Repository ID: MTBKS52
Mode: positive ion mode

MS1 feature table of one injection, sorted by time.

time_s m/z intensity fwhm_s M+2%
871 780.308 3.4e1 5 -
871 539.686 3.3e1 14 -
871 501.217 2.8e1 3 -
871 291.105 2.7e1 7 -
871 504.216 2.4e1 6 -
871 289.606 1.9e1 5 -
871 493.721 1.5e1 4 -
872 467.262 7.9e1 7 -
872 987.514 7.0e1 12 -
872 639.115 6.5e1 12 -
872 512.225 5.8e1 13 -
872 1018.457 2.7e1 5 -
872 142.989 2.2e1 4 -
872 492.448 1.6e1 7 -
872 511.722 5.2e1 3 -
872 115.964 2.5e1 9 -
872 521.222 2.4e1 7 -
873 641.119 3.6e1 11 -
873 503.723 2.9e1 7 -
873 521.230 2.5e1 7 -
873 537.681 2.0e1 4 -
873 292.109 1.7e1 4 -
874 145.960 3.2e1 7 -
874 988.529 2.9e1 6 -
874 272.092 2.0e1 6 -
874 1123.380 1.9e1 6 -
874 968.553 1.7e1 4 -
874 578.189 7.3e1 10 -
874 536.185 6.0e1 15 -
874 269.094 5.4e1 8 -
874 433.230 3.3e1 12 -
874 781.318 2.6e1 4 -
875 506.252 6.3e1 9 -
875 542.187 5.0e1 6 -
875 291.110 3.7e1 9 -
875 493.222 2.2e1 5 -
876 503.222 3.1e1 9 -
876 537.194 7.5e1 4 -
877 685.125 3.7e1 8 -
877 537.673 1.7e1 4 -
877 186.983 3.3e1 2 -
877 686.110 2.7e1 3 -
877 492.440 2.0e1 6 -
878 165.986 1.8e1 6 -
878 468.277 2.0e1 6 -
878 949.547 1.7e1 3 -
879 576.545 1.7e1 9 -
879 641.113 2.9e1 4 -
879 271.594 2.8e1 9 -
879 619.117 2.3e1 2 -
879 144.987 2.2e1 5 -
880 589.736 2.3e1 3 -
880 620.611 1.6e1 9 -
880 367.627 6.5e1 3 -
880 588.247 4.8e1 4 -
880 780.270 4.8e1 4 -
880 721.371 3.1e1 3 -
881 543.190 3.6e1 7 -
881 1021.442 3.3e1 2 -
881 388.642 2.7e1 3 -
881 182.963 6.0e1 17 -
881 145.951 2.2e1 7 -
881 584.492 1.5e1 5 -
882 485.291 4.4e1 6 -
882 1023.461 3.1e1 10 -
882 686.149 1.8e1 4 -
882 542.194 4.3e1 7 -
883 967.544 5.0e1 18 -
883 113.966 2.9e1 8 -
883 269.100 2.4e1 6 -
883 312.258 3.8e1 3 -
883 494.469 2.1e1 5 -
883 468.454 1.8e1 4 -
883 582.214 1.8e1 6 -
884 241.883 3.8e1 11 -
884 537.192 3.7e1 7 -
884 592.585 2.7e1 11 -
884 580.592 2.1e1 7 -
884 552.550 2.0e1 8 -
884 518.457 1.6e1 5 -
884 641.123 3.4e1 6 -
884 284.912 3.2e1 5 -
884 291.612 3.0e1 5 -
884 534.496 2.2e1 7 -
884 144.983 1.9e1 3 -
885 101.507 1.6e1 14 -
885 682.144 1.8e1 5 -
886 223.990 4.9e1 9 -
886 115.963 2.7e1 6 -
886 522.497 2.1e1 4 -
886 182.966 6.4e1 7 -
887 532.484 2.8e1 7 -
887 536.516 2.3e1 8 -
887 545.191 1.7e1 4 -
888 578.190 2.7e1 4 -
888 541.701 2.2e1 8 -
888 466.411 1.8e1 5 -
888 140.993 4.4e1 13 -
888 594.581 2.6e1 5 -
888 518.472 2.1e1 3 -
888 1025.481 2.0e1 8 -
888 101.011 1.6e1 5 -
889 540.192 5.2e1 5 -
889 524.497 2.5e1 3 -
889 618.589 2.0e1 6 -
889 534.503 1.8e1 4 -
889 344.003 2.2e1 4 -
889 574.540 2.1e1 6 -
889 632.614 1.7e1 4 -
889 138.971 1.6e1 6 -
890 141.958 4.6e1 6 -
890 544.206 2.6e1 5 -
890 715.191 2.1e1 6 -
890 642.141 2.0e1 9 -
891 141.983 6.7e1 14 -
891 186.978 4.1e1 11 -
891 271.093 3.5e1 5 -
891 144.983 2.8e1 5 -
891 566.555 2.6e1 8 -
891 520.492 2.4e1 6 -
891 506.463 2.4e1 4 -
891 684.141 2.3e1 4 -
891 537.533 1.5e1 2 -
892 245.878 3.8e1 7 -
892 496.483 3.2e1 6 -
892 713.206 2.0e1 4 -
892 452.402 1.5e1 4 -
892 536.510 2.7e1 5 -
892 689.128 2.3e1 2 -
892 492.457 2.1e1 4 -
893 140.996 5.7e1 4 -
893 142.992 3.2e1 15 -
893 513.246 2.8e1 4 -
893 643.129 2.6e1 6 -
893 590.561 2.2e1 6 -
893 563.538 1.9e1 4 -
893 545.200 1.8e1 4 -
893 154.967 1.7e1 5 -
893 565.546 1.5e1 4 -
894 265.251 6.0e1 4 -
894 468.276 3.7e1 15 -
894 256.915 2.2e1 3 -
894 480.441 2.0e1 8 -
894 507.462 1.6e1 15 -
894 292.615 1.7e1 5 -
894 292.116 1.5e1 6 -
895 622.619 1.9e1 4 -
895 285.914 1.5e1 4 -
895 682.155 3.4e1 12 -
895 581.208 2.6e1 4 -
896 482.463 2.7e1 6 -
896 588.545 1.8e1 6 -
896 291.614 4.2e1 9 -
896 970.567 3.7e1 9 -
896 560.512 2.5e1 7 -
896 643.134 2.3e1 5 -
896 523.245 2.0e1 4 -
896 683.130 1.6e1 3 -
897 304.975 6.2e1 9 -
897 223.988 5.5e1 11 -
897 522.506 3.3e1 5 -
897 991.548 3.0e1 13 -
897 604.563 2.6e1 7 -
897 532.483 2.4e1 4 -
897 1026.466 2.2e1 5 -
897 343.999 1.6e1 4 -
897 538.197 4.0e1 28 -
897 450.281 3.3e1 6 -
897 634.627 1.9e1 4 -
897 513.738 1.7e1 3 -
897 518.465 1.7e1 5 -
897 688.118 1.6e1 5 -
898 969.558 6.8e1 14 -
898 508.272 6.0e1 8 -
898 241.885 4.6e1 7 -
898 505.249 4.1e1 5 -
898 113.965 3.9e1 11 -
898 239.236 3.4e1 7 -
898 552.545 3.1e1 4 -
898 338.347 2.0e1 5 -
898 300.978 3.9e1 8 -
898 454.411 3.9e1 7 -
898 117.957 2.5e1 6 -
898 574.529 2.5e1 3 -
898 546.495 2.0e1 3 -
899 542.204 6.6e1 29 -
899 300.973 3.9e1 14 -
899 508.481 3.6e1 7 -
899 534.497 2.8e1 7 -
899 506.464 2.5e1 5 -
899 713.223 2.3e1 3 -
899 641.130 3.3e1 9 -
899 239.240 3.3e1 9 -
899 578.553 2.9e1 5 -
899 689.129 2.6e1 7 -
899 590.572 2.3e1 4 -
900 687.135 3.2e1 3 -
900 632.617 2.2e1 5 -
900 616.564 1.6e1 7 -
900 146.984 1.5e1 4 -
